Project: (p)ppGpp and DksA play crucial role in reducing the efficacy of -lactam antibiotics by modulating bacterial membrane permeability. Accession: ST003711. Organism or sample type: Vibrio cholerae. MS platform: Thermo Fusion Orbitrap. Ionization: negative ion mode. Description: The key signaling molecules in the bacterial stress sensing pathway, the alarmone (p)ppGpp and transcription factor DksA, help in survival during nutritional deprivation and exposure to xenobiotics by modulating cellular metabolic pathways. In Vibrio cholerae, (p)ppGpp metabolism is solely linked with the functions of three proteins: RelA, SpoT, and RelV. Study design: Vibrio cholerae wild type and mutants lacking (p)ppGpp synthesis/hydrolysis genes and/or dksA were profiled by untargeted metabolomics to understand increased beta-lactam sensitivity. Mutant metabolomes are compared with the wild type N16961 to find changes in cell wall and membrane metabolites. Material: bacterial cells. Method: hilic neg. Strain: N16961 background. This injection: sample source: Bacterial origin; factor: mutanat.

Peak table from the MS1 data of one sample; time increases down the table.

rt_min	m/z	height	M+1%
0.91	349.1092	5.0e4	-
0.91	591.3397	4.7e4	-
0.91	395.1300	4.4e4	-
0.91	385.1013	4.3e4	-
0.91	367.2312	2.8e4	-
0.91	425.2580	2.6e4	-
0.91	381.2468	2.5e4	-
0.91	393.1720	1.7e4	-
0.91	183.0115	1.7e4	-
0.91	661.4390	1.1e4	-
0.91	349.2417	9.0e3	-
0.94	309.1535	4.1e4	-
0.94	153.8685	3.2e4	-
0.94	441.2527	1.8e4	-
0.94	155.8655	1.8e4	-
0.94	249.1498	1.2e4	-
0.94	471.2668	5.5e3	-
0.97	843.4801	3.6e4	-
0.97	279.1273	3.3e4	-
0.97	743.4877	3.0e4	-
0.97	321.1745	2.3e4	-
0.97	381.1145	5.8e3	-
1.00	689.4404	6.1e4	-
1.00	735.4826	5.7e4	-
1.00	793.4203	4.1e4	-
1.00	761.4974	2.4e4	-
1.03	367.2257	5.2e4	-
1.03	250.1452	4.3e4	-
1.03	297.1379	2.9e4	-
1.06	327.2542	6.0e4	-
1.06	329.2697	5.8e4	-
1.06	239.1290	4.7e4	-
1.06	643.4348	4.1e4	-
1.06	467.2439	3.9e4	-
1.06	365.2101	3.8e4	-
1.09	655.4220	5.1e4	-
1.09	295.2279	3.7e4	-
1.09	313.2388	3.6e4	-
1.09	221.1548	3.6e4	-
1.09	329.1472	3.0e4	-
1.09	277.1654	2.3e4	-
1.09	130.0872	1.6e4	-
1.12	124.9912	5.4e4	-
1.12	575.2863	5.3e4	-
1.12	413.1969	4.8e4	-
1.12	301.1343	4.6e4	-
1.12	402.3226	4.3e4	-
1.12	166.0509	3.6e4	-
1.12	329.1529	2.9e4	-
1.12	224.0281	2.7e4	-
1.14	395.2441	3.2e4	-
1.14	185.1547	2.2e4	-
1.17	155.0713	3.1e4	-
1.17	126.0171	2.9e4	-
1.17	110.9578	2.8e4	-
1.17	158.0610	2.6e4	-
1.17	91.0551	2.5e4	-
1.17	167.0376	2.5e4	-
1.17	225.1498	2.1e4	-
1.20	505.2081	6.0e4	-
1.20	135.0450	5.0e4	-
1.20	209.1547	4.4e4	-
1.20	481.1635	4.4e4	-
1.20	728.2156	4.2e4	36
1.20	139.0035	3.7e4	-
1.20	299.0562	2.9e4	-
1.20	221.0820	1.9e4	-
1.20	285.2072	1.8e4	-
1.20	483.1606	1.4e4	-
1.20	99.0450	1.2e4	-
1.20	545.2392	1.1e4	-
1.20	359.2077	8.5e3	-
1.20	359.1713	6.8e3	-
1.20	155.1076	5.9e3	-
1.23	195.8108	5.7e4	-
1.23	136.8915	5.2e4	-
1.23	160.8419	4.8e4	-
1.23	187.1339	4.4e4	-
1.23	137.9178	3.8e4	-
1.23	202.9881	3.8e4	-
1.23	369.2202	3.7e4	-
1.23	199.8050	3.3e4	-
1.23	258.7642	3.2e4	-
1.23	213.0171	2.5e4	-
1.23	146.0246	2.2e4	-
1.23	227.0328	2.2e4	-
1.23	118.9181	2.1e4	-
1.23	305.1607	2.0e4	-
1.23	115.0035	1.9e4	-
1.23	317.1608	1.9e4	-
1.23	113.0606	1.6e4	-
1.23	184.8315	1.3e4	-
1.23	185.0819	1.2e4	-
1.23	165.0192	1.1e4	-
1.23	141.0920	9.5e3	-
1.23	132.9000	9.3e3	-
1.23	139.9754	8.8e3	-
1.23	244.9824	8.8e3	-
1.23	241.1447	7.3e3	-
1.23	112.9878	6.4e3	-
